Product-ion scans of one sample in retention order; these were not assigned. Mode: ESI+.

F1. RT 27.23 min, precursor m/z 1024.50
mz_values: [940.3537,966.3586,972.3585,990.2814,990.3715,997.4181,1001.2650,1004.6565,1004.9385,1006.2954,1006.7569,1008.4460,1012.5680,1012.7523,1014.1111,1014.2134,1015.3297,1018.2437,1020.3834,1020.6163,1021.8038,1022.5778]
intensity_values: [55.9,67.4,67.6,75.8,60.6,60.8,99.8,61.1,68.7,61.1,76.4,61.2,84.3,69.0,96.1,84.4,58.0,61.5,100.0,61.5,54.2,61.6]

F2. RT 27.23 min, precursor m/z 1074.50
mz_values: [826.5388,1041.3274,1042.3895,1046.2412,1051.3967,1053.2373,1054.3384,1054.7411,1054.9933,1055.4432,1058.2218,1060.4819,1061.2731,1061.5951,1063.3304,1064.4406,1065.6511,1069.0022,1069.3417,1070.3137,1071.4370,1074.4855]
intensity_values: [40.7,57.6,53.3,61.1,53.6,46.0,53.7,69.0,61.3,54.3,69.7,76.9,100.0,53.8,46.2,53.9,81.4,46.3,46.3,54.0,46.3,46.4]

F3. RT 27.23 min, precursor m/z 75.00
mz_values: [53.0022,53.0435,55.0542,55.9329,56.0507,56.9662,57.0596,57.9356,58.0643,58.8810,59.0564,60.0470,60.0648,60.0820,61.0369,66.0486,69.0456,70.0661,72.0445,72.0819,72.9369,73.0639]
intensity_values: [35.0,13.0,14.5,11.2,6.7,12.4,6.8,6.8,9.1,6.8,100.0,11.5,11.5,17.5,21.0,18.5,79.2,23.9,11.5,30.6,37.2,8.9]

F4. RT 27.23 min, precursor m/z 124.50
mz_values: [55.0537,57.0694,57.9353,58.0645,59.0504,59.0716,62.9294,65.0370,71.9290,72.0807,72.9362,73.0640,73.9318,84.9586,88.9326,91.0524,93.0462,108.0781,109.0123,114.0906,118.0864,122.0973]
intensity_values: [7.0,7.0,7.5,41.7,10.2,12.8,7.8,10.1,6.9,16.1,21.3,21.2,6.3,28.8,6.1,8.6,6.3,8.8,6.2,10.4,100.0,6.3]

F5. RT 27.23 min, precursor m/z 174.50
mz_values: [55.9354,56.9430,57.9350,58.9442,72.9368,84.9605,90.9037,97.9698,98.9630,100.9331,107.0501,113.9646,114.9568,114.9835,115.9626,125.9871,131.9311,133.9303,135.0445,141.9595,143.9608,149.0241]
intensity_values: [17.3,69.5,16.3,11.1,21.9,100.0,14.0,81.8,26.0,21.2,11.2,16.3,22.5,12.4,10.8,19.7,16.2,11.1,18.6,68.8,12.4,16.1]

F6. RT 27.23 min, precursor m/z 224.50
mz_values: [77.0390,79.0548,84.9608,91.0556,93.0709,97.9695,121.0649,125.9847,133.9320,141.9599,143.0011,143.9619,149.0237,159.0664,165.0557,182.9711,205.1600,206.1629,207.1738,217.1096,220.1848,222.1106]
intensity_values: [38.1,20.9,48.6,49.5,64.1,23.2,35.2,22.8,20.0,51.2,31.0,24.3,100.0,36.3,86.4,19.9,85.1,23.3,21.8,21.2,27.4,28.1]

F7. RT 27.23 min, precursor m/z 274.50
mz_values: [57.0698,121.0275,149.0231,150.0264,205.0870,206.0889,220.8640,223.0943,230.8841,246.8656,251.2038,252.1556,255.1362,270.2814]
intensity_values: [2.2,2.3,100.0,16.2,14.0,3.1,2.4,2.1,3.6,2.1,2.0,3.6,3.2,3.2]

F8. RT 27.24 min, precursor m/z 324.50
mz_values: [98.9820,112.8963,186.8976,190.8515,197.9269,199.1710,202.8677,214.9205,220.8681,230.8868,232.8906,246.8617,248.8623,252.8791,254.8774,287.8848,289.8941,301.1379,308.1586,313.1766,317.1160,318.1169]
intensity_values: [27.2,43.0,25.2,26.3,32.7,38.7,25.3,34.2,27.5,57.4,33.3,68.9,35.7,25.1,24.0,23.2,25.5,58.3,23.9,33.8,100.0,31.7]

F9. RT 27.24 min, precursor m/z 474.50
mz_values: [73.0474,147.0670,207.0331,221.0885,223.0759,281.0511,295.1060,341.0213,342.0222,369.1267,429.0907,430.0841,431.0863,445.1223,446.1289,447.1231,453.2154,457.2550,459.1745,462.1608,463.3754,465.3370]
intensity_values: [12.8,21.3,22.8,30.0,16.9,25.7,19.5,87.8,30.5,36.5,68.0,24.7,22.9,100.0,35.4,38.8,14.4,16.8,19.4,12.7,14.5,14.0]

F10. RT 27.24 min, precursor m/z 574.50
mz_values: [112.8935,221.0855,331.2646,389.3251,403.3553,508.7132,515.4434,552.4730,557.0912,557.4517,558.4771,559.3743,559.4674,560.3944,560.4692,561.3885,561.4789,562.4940,565.4460,569.4376,570.3674,570.4270]
intensity_values: [20.1,19.5,17.0,21.6,15.7,17.7,18.9,22.0,22.1,39.6,19.8,22.1,54.5,19.7,33.4,17.3,48.3,17.3,32.1,100.0,19.8,30.0]

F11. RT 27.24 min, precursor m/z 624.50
mz_values: [221.0826,266.9986,281.0479,339.2932,355.0675,356.0693,357.0698,358.0588,400.9836,415.0371,577.4797,607.5794,608.3920,609.2349,610.1802,611.1895,612.1770,613.1744,614.1799,615.1680,617.4891,622.4637]
intensity_values: [25.3,12.1,14.0,5.6,77.1,29.9,11.3,6.3,5.6,9.7,8.3,6.1,8.9,5.9,100.0,75.2,73.0,13.9,5.9,8.9,5.9,9.7]

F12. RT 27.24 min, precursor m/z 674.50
mz_values: [112.8958,221.0836,281.0455,295.1060,326.8091,341.0150,342.0198,355.0681,369.1260,429.0874,430.0766,432.0878,453.3437,560.5649,620.5414,650.3717,654.1479,655.3801,656.5312,661.3185,663.4380,667.5402]
intensity_values: [38.7,38.8,21.2,40.9,22.7,67.1,33.7,49.1,21.1,100.0,67.3,32.9,30.1,33.5,29.6,30.3,32.2,52.3,32.2,24.4,20.2,20.3]

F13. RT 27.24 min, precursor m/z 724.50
mz_values: [112.8988,114.8951,184.0764,551.5139,574.6079,579.5338,586.5651,646.5453,652.6426,677.4795,702.4114,702.5031,702.5854,703.5828,704.4321,705.1396,706.5590,707.2348,711.2929,712.6066,716.6021,722.3143]
intensity_values: [32.8,40.6,70.1,32.1,40.9,41.1,33.1,34.7,34.9,35.6,68.5,36.2,45.3,100.0,72.5,41.2,36.3,81.7,54.6,36.7,36.6,64.3]

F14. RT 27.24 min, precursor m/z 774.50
mz_values: [112.8979,114.8911,496.4486,504.1115,640.3338,734.4419,750.4428,750.6466,752.6396,754.5634,755.4989,758.2280,759.2169,760.2361,760.4424,760.6181,761.2131,762.5592,764.6558,769.4745,769.6038,770.6462]
intensity_values: [18.4,17.8,18.4,20.0,26.9,28.8,19.6,19.4,22.7,38.9,26.0,85.4,100.0,70.4,26.2,19.7,34.4,18.0,16.3,19.7,29.5,16.4]

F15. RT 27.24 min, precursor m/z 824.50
mz_values: [112.8936,577.5190,752.6328,800.6172,804.5256,806.4921,806.6303,807.5851,808.3988,809.7136,810.2200,810.6381,811.5119,813.3021,813.6788,815.5600,817.1245,818.6408,821.3051,821.7573,822.2779,822.4862]
intensity_values: [33.9,52.2,22.8,23.5,61.4,23.7,23.6,33.1,21.4,23.7,23.7,47.3,19.1,19.0,100.0,38.0,42.8,19.0,21.6,19.1,19.1,23.8]

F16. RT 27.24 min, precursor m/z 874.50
mz_values: [577.5193,579.5277,593.5381,603.5308,607.5655,839.4986,850.7840,851.7858,852.5538,852.7786,853.4922,853.7930,854.3573,860.5087,860.7377,863.5488,863.7347,865.0176,865.6302,866.7570,867.5217,872.8814]
intensity_values: [70.3,43.2,37.5,42.2,42.0,54.3,57.6,34.8,64.7,100.0,34.9,75.2,39.9,35.0,90.5,35.1,35.1,40.1,40.1,50.3,38.0,35.3]

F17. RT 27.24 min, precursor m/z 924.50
mz_values: [885.5693,887.4362,896.3436,901.5505,902.2698,903.7292,904.3651,905.3696,906.2764,906.7766,907.2479,908.2382,908.8340,910.8803,911.5609,914.4113,914.5394,914.8427,915.5561,916.5490,920.0826,920.5367]
intensity_values: [36.9,43.9,39.2,42.2,52.0,72.2,44.3,59.3,54.2,39.5,86.9,39.5,49.5,52.3,44.5,44.6,44.6,44.6,54.7,47.3,45.1,100.0]

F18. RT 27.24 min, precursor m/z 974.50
mz_values: [884.3300,926.4592,941.5242,944.4053,946.5969,950.2515,950.5650,955.2981,955.4243,956.8976,958.2186,958.5630,959.2084,960.8088,965.8356,968.1908,968.2617,968.5970,970.4254,970.6287,971.7993,972.0415]
intensity_values: [42.4,48.9,49.2,43.8,49.8,49.5,55.0,49.9,60.6,49.6,47.1,41.6,100.0,72.7,41.9,44.4,50.3,38.8,44.7,55.6,78.1,61.1]

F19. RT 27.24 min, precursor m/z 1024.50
mz_values: [987.7865,1000.5876,1002.3857,1002.7217,1004.6361,1006.5906,1008.0041,1008.1804,1008.2701,1009.8749,1010.3103,1011.2453,1012.7189,1013.2684,1013.6018,1014.9807,1015.9463,1016.6199,1017.6639,1018.2618,1020.3868,1022.0931]
intensity_values: [56.7,70.9,56.7,56.8,78.5,86.0,67.9,85.4,53.8,57.0,50.0,71.2,57.0,93.4,64.2,64.8,100.0,50.0,64.4,86.5,71.6,50.5]

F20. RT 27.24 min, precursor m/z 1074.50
mz_values: [1022.7881,1038.4431,1042.1296,1042.3394,1046.3096,1047.4409,1050.4689,1051.5172,1051.8616,1052.4061,1053.5485,1053.8840,1055.6453,1056.3286,1057.3213,1058.4114,1065.2430,1067.3552,1069.1987,1070.4067,1071.5366,1072.5477]
intensity_values: [67.3,79.8,60.4,52.9,68.1,53.2,53.1,60.7,79.8,53.1,87.5,60.8,53.2,60.8,72.6,76.1,68.8,69.4,68.8,100.0,57.9,92.7]

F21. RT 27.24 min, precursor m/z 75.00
mz_values: [53.0008,53.0389,55.0225,55.0578,55.9334,56.0467,56.9647,58.0642,59.0495,60.0438,60.0583,60.0793,60.9877,61.0357,65.0366,68.9950,69.0425,70.0627,71.9481,72.0783,72.9346,73.0631]
intensity_values: [3.3,12.3,3.3,12.6,3.4,6.7,10.3,20.7,100.0,7.0,3.5,21.1,3.5,26.5,6.4,2.8,83.9,7.6,17.1,28.0,17.4,5.8]

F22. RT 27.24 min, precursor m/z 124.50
mz_values: [55.0550,58.0658,59.0493,59.0731,62.9284,65.0394,72.0825,72.9378,73.0662,77.0386,84.9603,88.9315,89.9407,91.0546,93.0592,108.0774,109.0688,114.0917,118.0869,119.0896,121.0313,122.0964]
intensity_values: [9.7,52.7,9.7,20.4,7.5,10.5,32.3,27.1,18.6,7.3,37.5,10.6,8.7,9.9,7.5,8.6,8.9,12.0,100.0,9.1,21.5,13.2]

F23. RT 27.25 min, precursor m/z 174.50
mz_values: [55.9358,56.9429,72.9371,73.0659,84.9602,97.9697,98.9637,100.9339,114.9558,115.9622,125.9867,131.9307,133.9284,135.0448,135.1045,141.9604,143.9600,149.0240,162.1136,163.0396,164.1393,170.0981]
intensity_values: [17.4,53.4,19.6,14.2,68.5,82.8,24.7,15.9,22.4,12.8,30.4,18.5,12.0,11.6,13.4,100.0,17.3,22.8,13.9,12.8,11.2,13.8]

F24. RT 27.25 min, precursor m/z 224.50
mz_values: [77.0398,79.0555,84.9603,91.0545,93.0709,119.0496,121.0658,125.9861,141.9597,143.0032,143.9618,149.0239,150.0306,159.0666,165.0561,173.0826,177.0559,177.1273,182.9697,205.1597,220.1865,222.1123]
intensity_values: [28.7,26.7,37.3,41.4,61.6,22.2,33.1,22.1,53.1,23.2,22.5,68.5,15.7,28.9,100.0,19.5,23.2,18.9,19.7,80.6,33.1,16.4]

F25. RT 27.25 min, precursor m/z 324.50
mz_values: [112.8935,122.9236,149.0236,172.8616,197.9272,214.9079,215.0307,220.8683,230.8888,237.1287,246.8652,257.1861,266.8760,272.8736,283.1809,295.2101,297.2241,301.1390,308.2578,313.2483,317.1160,318.1154]
intensity_values: [40.8,29.0,41.5,45.9,60.1,24.4,31.9,31.1,88.9,24.0,100.0,25.0,22.6,33.2,26.4,28.3,26.9,42.3,27.3,23.2,71.4,24.7]

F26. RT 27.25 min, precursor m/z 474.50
mz_values: [73.0467,112.8970,147.0665,149.0526,207.0333,221.0839,223.0762,281.0566,295.1048,324.9870,341.0211,342.0267,343.0206,369.1233,371.1393,429.0938,430.0965,445.1254,446.1260,447.1197,459.1857,461.2079]
intensity_values: [10.2,12.1,26.3,10.9,17.1,48.1,10.9,32.6,20.4,23.4,100.0,27.7,20.2,22.4,16.1,60.5,26.9,73.8,34.3,36.6,9.8,18.4]

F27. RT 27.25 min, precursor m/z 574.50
mz_values: [112.8942,221.0870,222.0826,313.2760,355.0765,403.3589,529.4343,541.4449,546.5966,547.4399,550.6263,551.4912,553.4827,554.3365,557.4524,557.5364,559.4688,560.4702,561.4767,563.4240,569.4328,570.4385]
intensity_values: [30.7,23.7,35.5,33.3,24.3,30.5,26.5,26.7,30.2,32.0,38.9,43.9,45.9,25.5,49.3,27.1,78.7,34.3,70.2,25.6,100.0,96.4]

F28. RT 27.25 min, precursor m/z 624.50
mz_values: [112.8959,221.0832,267.0028,281.0503,282.0534,341.2988,355.0687,356.0698,357.0665,371.0960,400.9879,579.5148,602.4489,608.5486,610.1819,610.4470,611.1843,612.1805,613.1879,613.4158,615.4322,615.5326]
intensity_values: [4.6,18.3,6.2,11.8,4.5,5.0,60.7,22.9,10.4,5.4,5.2,4.6,4.7,5.9,100.0,8.1,35.2,41.3,14.9,5.9,5.8,6.4]

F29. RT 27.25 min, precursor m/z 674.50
mz_values: [184.0760,221.0862,281.0545,295.1065,318.7972,326.8204,328.8172,341.0216,342.0173,355.0727,356.0715,371.1263,400.9819,429.0907,430.0998,431.0833,618.5589,651.3877,653.5304,654.5634,664.5397,672.5409]
intensity_values: [16.8,16.4,27.6,22.5,14.6,15.0,17.5,61.0,25.4,53.3,19.4,23.7,22.0,100.0,22.8,28.6,34.0,17.4,17.5,26.4,14.2,24.8]

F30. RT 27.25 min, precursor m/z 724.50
mz_values: [112.8966,114.8937,184.0759,371.0909,439.3749,522.6729,618.7099,654.5236,665.5276,701.5587,702.5097,705.5533,705.7183,706.1235,707.4977,714.5017,714.5718,716.4207,719.4717,721.5668,722.3599,722.6130]
intensity_values: [52.2,54.9,74.4,57.9,39.4,68.7,56.1,57.7,38.8,100.0,75.0,69.9,39.9,99.9,40.0,40.2,40.2,40.2,60.9,60.5,70.7,45.8]

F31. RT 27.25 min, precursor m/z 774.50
mz_values: [281.0480,429.0910,481.3515,491.3681,493.3960,495.4186,579.5304,750.5615,752.4546,753.3419,754.4238,758.2195,759.2228,760.1543,760.2268,760.4481,760.6332,761.2820,766.6498,770.4620,770.5914,772.2501]
intensity_values: [17.6,25.1,19.2,24.4,20.8,30.6,21.3,39.0,21.0,24.0,18.0,100.0,39.5,18.1,88.3,18.1,24.1,21.3,45.7,18.2,15.2,18.4]

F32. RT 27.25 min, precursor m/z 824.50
mz_values: [112.8951,114.8883,184.0715,355.0645,536.5729,537.4892,551.4822,575.4816,604.5270,620.5906,762.4510,801.6760,805.1790,806.5591,808.0909,809.7523,811.1046,811.8528,816.5146,817.5202,821.7614,822.5712]
intensity_values: [100.0,35.7,37.2,54.3,26.6,33.2,53.9,27.5,28.2,28.6,31.7,49.1,32.5,65.5,32.6,32.8,32.7,40.8,49.6,32.8,24.7,65.8]

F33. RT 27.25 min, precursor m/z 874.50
mz_values: [112.8928,551.4952,566.5525,577.5006,603.5352,848.1462,850.5414,851.6827,852.1115,852.8248,854.3968,854.5242,854.7249,857.1399,858.5131,858.7697,859.7634,860.9727,862.5481,863.0357,866.5652,874.5093]
intensity_values: [47.8,49.4,56.2,57.1,48.6,45.8,100.0,38.3,53.6,38.3,61.3,69.8,84.7,53.8,69.2,62.3,46.3,53.9,38.5,61.6,69.5,69.8]

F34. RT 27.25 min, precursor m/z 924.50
mz_values: [112.8970,901.5261,901.7530,902.2047,902.4316,905.1679,905.3464,906.2720,906.8513,907.2893,908.3008,909.2864,911.1260,911.3582,912.7935,916.7273,918.4064,921.0853,921.2096,921.3605,921.5825,922.4251]
intensity_values: [38.1,93.0,42.7,42.7,78.3,43.1,35.7,68.4,53.9,57.1,68.0,100.0,54.0,35.9,42.9,50.2,43.1,50.3,35.9,50.3,35.9,43.2]

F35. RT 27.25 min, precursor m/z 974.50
mz_values: [768.5882,868.6017,938.3133,945.4297,949.7814,950.6115,950.9554,956.3691,958.2173,958.9606,964.7507,964.8843,966.1285,966.4496,968.0082,968.1966,968.4368,970.0304,970.2679,970.5010,971.9421,972.2484]
intensity_values: [79.2,55.7,57.9,76.3,65.5,55.0,80.1,58.4,51.2,65.8,73.3,95.4,55.5,66.8,51.4,100.0,58.8,66.2,51.5,95.7,58.9,66.3]

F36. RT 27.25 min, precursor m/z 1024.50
mz_values: [112.8937,989.3052,992.4227,998.3066,999.4867,1000.0635,1000.6136,1001.0366,1002.3640,1003.3926,1003.6253,1004.9545,1005.1067,1005.3011,1008.1099,1011.7888,1013.8562,1016.0427,1017.6234,1019.0565,1020.3140,1021.5420]
intensity_values: [54.1,67.2,53.4,64.3,56.7,63.8,56.7,63.8,56.7,56.8,99.4,53.7,85.9,57.2,89.2,64.2,71.3,100.0,57.2,64.4,57.3,64.5]

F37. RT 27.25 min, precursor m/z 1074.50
mz_values: [1035.2562,1040.9501,1047.6329,1049.8145,1050.4506,1051.4486,1051.6042,1052.4838,1055.1793,1056.3403,1057.2263,1058.0387,1061.0778,1062.2537,1063.3330,1064.2911,1065.6644,1068.2955,1068.3470,1069.4204,1070.7694,1072.1700]
intensity_values: [50.4,88.7,31.7,50.8,31.8,63.6,31.8,48.1,31.8,44.6,31.9,38.6,48.3,76.7,44.8,44.8,44.8,100.0,41.9,57.7,32.1,38.5]

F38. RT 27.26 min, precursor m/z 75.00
mz_values: [53.0007,53.0399,55.0559,55.9351,56.0468,56.9640,58.0275,58.0662,59.0517,60.0480,60.0825,61.0288,61.0363,69.0439,69.0716,70.0658,71.9315,72.0459,72.0801,72.9369,73.0642,73.0848]
intensity_values: [5.6,12.5,14.8,5.0,2.1,2.2,5.8,3.6,100.0,11.0,9.6,2.9,14.8,42.1,3.1,11.2,3.2,4.0,23.5,22.0,11.3,4.8]

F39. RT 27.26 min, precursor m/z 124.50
mz_values: [55.0539,57.9348,58.0645,59.0507,59.0710,62.9268,64.9266,65.0375,70.0641,72.0800,72.9362,73.0642,84.9585,89.9372,91.0547,93.0602,103.9548,108.0796,118.0859,120.0807,121.0310,122.0931]
intensity_values: [10.2,8.2,97.9,15.3,26.3,14.6,11.7,24.6,8.5,15.9,26.3,16.8,37.1,9.1,10.0,8.9,9.1,7.9,100.0,8.7,14.4,12.7]

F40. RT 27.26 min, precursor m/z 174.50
mz_values: [55.9348,56.9423,72.9378,84.9598,90.9032,93.0667,97.9694,98.9620,100.9331,107.0502,113.9644,114.9559,115.9648,125.9878,131.9317,133.9271,135.0458,141.9595,143.9607,149.0239,162.1138,170.0950]
intensity_values: [10.2,52.5,21.8,77.9,15.7,11.6,100.0,25.6,22.5,10.7,11.6,20.1,10.5,21.4,21.3,12.3,16.5,70.8,15.0,19.8,11.6,10.1]

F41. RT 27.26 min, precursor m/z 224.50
mz_values: [77.0394,79.0551,84.9604,91.0550,93.0700,115.9675,119.0494,121.0640,125.9873,131.9268,141.0005,141.9593,143.9613,149.0244,159.0676,165.0556,177.0537,205.1593,206.1653,217.1104,220.1820,222.1136]
intensity_values: [29.6,26.8,29.8,34.8,41.2,16.6,18.2,20.1,18.9,24.2,17.7,43.4,18.6,73.5,35.9,84.0,19.7,100.0,17.8,21.5,29.8,23.1]

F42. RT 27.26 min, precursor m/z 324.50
mz_values: [59.0620,69.0684,111.1166,112.8955,172.8593,190.8664,197.9305,199.1691,220.8696,230.8930,236.8362,246.8648,248.8715,274.9416,275.1922,279.0943,299.0788,303.1433,305.1583,307.1656,313.2849,317.1168]
intensity_values: [27.3,39.1,30.2,46.4,30.1,31.6,37.1,45.3,27.2,73.1,38.7,79.3,32.4,30.1,33.9,49.4,35.4,35.6,28.0,32.0,36.3,100.0]

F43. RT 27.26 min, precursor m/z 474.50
mz_values: [147.0638,149.0393,207.0309,221.0832,281.0453,297.1010,341.0135,342.0175,343.0154,369.1214,370.1228,371.1101,429.0913,430.0887,431.0946,432.0940,445.1168,446.1200,447.1202,448.1093,465.3245,469.3524]
intensity_values: [20.1,10.8,27.6,38.8,20.3,10.2,84.6,32.9,30.6,27.0,10.4,15.2,50.7,24.6,21.0,11.2,100.0,25.1,25.5,14.1,13.3,10.1]

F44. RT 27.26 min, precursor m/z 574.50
mz_values: [112.8942,207.0299,307.2718,403.3578,535.4897,541.4487,542.4383,543.4683,551.2078,551.4717,552.5001,557.4597,559.4726,560.3661,560.4713,561.4902,562.4930,563.1094,563.4394,569.4410,570.4252,571.4249]
intensity_values: [35.2,21.5,21.3,26.0,25.0,28.3,23.8,30.2,38.3,31.9,28.6,56.4,100.0,28.8,74.1,57.8,28.8,22.4,22.4,64.9,27.5,37.3]

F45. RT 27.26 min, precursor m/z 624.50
mz_values: [221.0870,222.0863,266.9987,281.0530,282.0560,295.1038,355.0718,356.0727,357.0738,400.9947,415.0417,603.4274,607.4606,609.3214,610.1893,611.1876,612.1812,613.1807,614.1853,614.4320,616.4679,620.5058]
intensity_values: [26.9,6.4,8.5,17.6,5.4,5.7,63.6,21.9,19.8,7.8,5.5,6.3,8.2,4.8,100.0,67.0,50.3,30.1,12.0,5.8,5.8,5.3]

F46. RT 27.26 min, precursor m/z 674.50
mz_values: [112.8970,221.0883,295.1043,322.7304,326.8252,341.0171,342.0255,355.0749,357.0760,429.0824,430.0975,432.0851,651.5165,654.2678,657.4866,657.5735,661.4759,666.3956,669.5272,669.5905,670.5821,672.5636]
intensity_values: [20.8,23.7,17.3,23.2,23.5,62.9,34.8,40.8,16.4,100.0,51.0,14.9,29.3,25.7,18.4,18.4,27.9,14.8,14.9,16.8,14.9,22.3]

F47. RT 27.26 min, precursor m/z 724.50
mz_values: [112.8946,114.8920,184.0746,332.7549,522.6927,594.6739,695.4697,698.6090,700.5663,701.5551,704.5266,704.5756,705.1190,706.1318,707.1175,709.5245,712.5786,716.6936,718.5587,719.5287,721.5484,722.2261]
intensity_values: [71.5,35.2,42.6,32.6,54.1,43.3,31.2,94.6,54.8,51.2,39.3,63.0,31.4,39.3,31.5,47.3,39.5,31.7,47.6,47.6,100.0,31.8]

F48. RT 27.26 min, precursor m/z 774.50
mz_values: [112.8934,282.0470,355.0682,430.0803,503.1058,504.0911,642.5233,754.3509,754.5211,755.6896,758.2195,758.4208,758.6429,759.2327,760.2156,761.2285,762.2101,764.5711,766.6666,767.4495,767.5531,769.6667]
intensity_values: [29.6,19.4,34.8,27.3,29.3,31.1,19.4,33.7,25.5,21.1,100.0,57.4,29.5,85.1,63.7,46.9,42.6,44.8,42.4,25.5,21.2,38.3]

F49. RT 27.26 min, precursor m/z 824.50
mz_values: [112.8960,355.0665,356.0724,506.6807,523.4566,551.5056,552.4965,577.5201,609.6356,799.5077,800.5882,803.5038,805.0237,805.3242,806.5627,807.6664,812.2522,812.4991,815.4107,815.8907,816.5765,818.6530]
intensity_values: [64.7,53.1,50.8,38.2,51.6,72.8,49.8,47.2,62.3,59.9,71.4,39.9,63.6,39.8,100.0,55.8,63.9,47.9,40.0,72.1,56.1,56.2]

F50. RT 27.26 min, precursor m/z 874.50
mz_values: [112.8954,114.8949,575.4924,577.5214,578.5304,579.5361,603.5377,852.8099,853.5215,853.8014,854.4390,860.5408,861.7416,864.6397,864.8318,865.7440,866.7237,868.7609,870.3100,870.7642,871.4478,872.4652]
intensity_values: [55.1,39.3,51.3,59.7,41.4,49.3,39.6,68.9,100.0,50.3,62.5,41.0,66.5,47.4,94.4,81.8,44.4,37.8,69.4,38.2,44.2,47.8]

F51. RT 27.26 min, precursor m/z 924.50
mz_values: [876.4743,880.4576,902.5325,903.7335,904.5488,904.7588,906.5811,907.3469,908.3967,909.2258,909.5506,910.3815,912.4748,914.5646,915.5714,915.8019,918.9104,919.2615,920.4865,921.0566,922.0300,922.9803]
intensity_values: [59.1,69.6,53.3,50.4,100.0,60.0,46.7,43.8,73.5,53.5,46.8,73.6,40.3,74.2,87.8,64.0,50.8,40.3,50.8,44.0,47.4,43.8]

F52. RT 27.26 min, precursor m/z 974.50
mz_values: [939.5305,951.5853,951.9295,952.2010,952.7562,953.3810,957.3330,958.3497,959.3904,960.3880,961.3629,962.4267,962.5794,964.3309,966.5926,966.8078,967.2670,967.7714,968.1950,971.3251,972.0999,972.3875]
intensity_values: [57.8,99.9,100.0,73.3,73.4,69.3,70.0,69.4,69.5,61.8,73.7,73.6,61.9,85.5,69.7,54.3,62.0,69.8,58.4,62.2,54.4,54.8]

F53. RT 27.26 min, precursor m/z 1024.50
mz_values: [698.5344,961.4693,989.4316,993.6021,1000.4615,1005.4258,1007.2313,1008.2355,1008.9012,1011.1972,1011.2825,1012.4850,1013.4218,1013.8086,1014.3874,1015.6299,1016.0338,1018.4042,1019.6467,1020.1445,1022.3421,1022.5167]
intensity_values: [44.9,41.8,42.7,56.6,56.8,49.9,57.4,49.9,50.0,100.0,42.9,39.6,57.2,43.3,64.4,54.2,57.3,54.2,64.6,64.6,46.9,43.5]

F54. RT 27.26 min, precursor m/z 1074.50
mz_values: [1032.4048,1049.6180,1052.6338,1054.1823,1055.3704,1056.1168,1057.0853,1057.4987,1057.6909,1060.3394,1061.3459,1062.2571,1063.4403,1063.6707,1064.6594,1065.5526,1066.1085,1067.2688,1068.3599,1070.2400,1071.3207,1071.9587]
intensity_values: [63.2,49.6,71.1,67.5,57.1,53.7,56.9,56.9,78.6,43.0,57.6,53.9,49.9,97.2,49.9,64.2,50.0,57.1,100.0,43.2,42.9,42.9]

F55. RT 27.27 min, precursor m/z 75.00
mz_values: [53.0029,54.0006,55.0554,55.9346,56.0527,56.9649,57.0551,58.0685,59.0511,60.0516,60.0807,60.9866,61.0418,67.0525,68.9937,69.0445,70.0641,71.9528,72.0462,72.0813,72.9383,73.0642]
intensity_values: [17.5,7.3,13.1,9.4,15.1,13.3,7.6,21.3,100.0,17.7,19.6,21.6,12.7,12.4,6.2,75.2,18.9,15.9,22.5,21.5,20.5,8.5]

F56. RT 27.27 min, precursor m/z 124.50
mz_values: [55.0528,58.0641,59.0490,59.0711,62.9280,65.0379,71.9293,71.9502,72.0821,72.9357,73.0653,77.0391,84.9589,91.0551,103.9552,108.0776,111.0881,113.9627,114.0884,118.0857,121.0262,121.0876]
intensity_values: [6.1,62.0,7.2,18.0,8.7,10.9,6.5,5.9,14.0,27.2,12.5,5.6,28.2,7.1,6.2,8.2,7.5,7.1,6.0,100.0,10.7,6.7]

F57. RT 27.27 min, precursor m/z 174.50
mz_values: [55.9335,56.9412,72.9374,73.0638,84.9599,90.9031,95.9771,97.9696,98.9625,100.9324,114.9575,115.9626,125.9867,126.9672,131.9286,132.0779,135.0431,139.9666,141.9590,143.9611,149.0236,162.1138]
intensity_values: [15.9,64.0,21.0,10.6,68.1,19.0,11.5,97.1,23.9,20.6,14.1,16.7,13.8,10.4,24.2,11.0,14.7,10.9,100.0,16.6,31.1,13.2]

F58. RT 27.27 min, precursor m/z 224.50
mz_values: [77.0391,79.0532,84.9587,91.0543,93.0698,97.9670,119.0472,121.0641,125.9856,129.0716,141.9561,142.9974,149.0226,158.0258,159.0658,165.0528,177.1263,205.1578,206.1603,217.1012,220.1832,222.1130]
intensity_values: [41.1,24.7,51.5,53.4,81.1,27.7,27.8,41.8,18.2,18.4,66.2,21.2,100.0,22.7,24.7,82.5,21.6,90.8,20.2,26.1,23.5,21.5]

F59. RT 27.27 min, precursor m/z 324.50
mz_values: [59.0521,84.9608,98.9840,111.1175,112.8956,149.0238,156.8898,172.8641,197.9282,199.1697,220.8624,230.8939,244.8665,246.8649,250.9978,261.8968,279.2295,293.8757,301.1465,302.1476,303.1621,317.1137]
intensity_values: [26.1,25.5,65.3,32.5,59.6,66.1,26.5,47.4,41.8,25.5,34.5,29.0,26.4,100.0,26.8,30.7,28.2,27.2,38.6,25.6,29.3,81.3]

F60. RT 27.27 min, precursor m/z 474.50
mz_values: [147.0642,207.0315,221.0833,222.0836,223.0695,281.0517,295.1061,296.1021,324.9864,341.0168,342.0203,343.0199,369.1210,429.0857,430.0872,431.0916,445.1168,446.1241,447.1199,459.1682,462.1550,465.4391]
intensity_values: [31.3,19.3,40.7,10.2,12.5,22.4,19.2,14.9,13.4,98.9,26.7,26.0,17.9,72.3,27.7,32.2,100.0,40.7,28.3,21.4,20.7,10.1]

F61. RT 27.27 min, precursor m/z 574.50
mz_values: [112.8965,222.0936,279.2344,369.1299,519.4143,521.4281,541.4553,543.4669,551.2248,551.5011,552.4944,557.4743,559.4800,560.4801,561.3615,561.4094,561.4911,562.5059,563.5143,567.4710,569.4385,570.4523]
intensity_values: [41.5,27.1,30.5,34.9,26.2,39.7,49.8,34.5,75.8,42.6,34.8,37.2,78.7,48.9,31.4,43.1,100.0,41.2,35.2,39.2,93.1,39.6]

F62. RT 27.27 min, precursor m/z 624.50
mz_values: [221.0828,266.9975,281.0497,355.0703,356.0716,357.0722,400.9851,415.0398,576.4922,595.4783,603.4169,603.5406,610.1833,611.1861,612.1778,613.1824,613.4299,614.1683,614.2091,616.1804,616.3958,617.4562]
intensity_values: [18.6,15.2,18.5,84.1,32.9,15.4,8.5,8.9,6.2,7.0,6.4,8.5,100.0,79.9,70.7,27.0,7.2,10.4,6.1,14.5,6.4,9.0]

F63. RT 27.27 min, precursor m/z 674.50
mz_values: [112.8961,221.0874,223.0625,267.0015,326.8047,341.0195,343.0073,355.0714,356.0662,369.1172,429.0939,430.0965,431.0861,431.1082,432.0919,475.0198,509.4005,551.4997,655.5343,656.5160,660.4956,666.4904]
intensity_values: [32.3,41.5,25.7,22.8,31.2,100.0,42.5,58.7,41.8,25.1,83.3,47.7,44.3,16.9,32.4,31.9,16.6,17.2,29.2,35.7,16.7,16.8]

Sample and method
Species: Homo sapiens
MS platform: TripleTOF 5600+
Study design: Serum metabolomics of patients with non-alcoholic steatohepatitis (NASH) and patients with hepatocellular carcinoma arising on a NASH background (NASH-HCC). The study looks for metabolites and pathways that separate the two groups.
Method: SWATH positive mode
Clinical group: NASH with hepatocellular carcinoma
Material: serum
Title: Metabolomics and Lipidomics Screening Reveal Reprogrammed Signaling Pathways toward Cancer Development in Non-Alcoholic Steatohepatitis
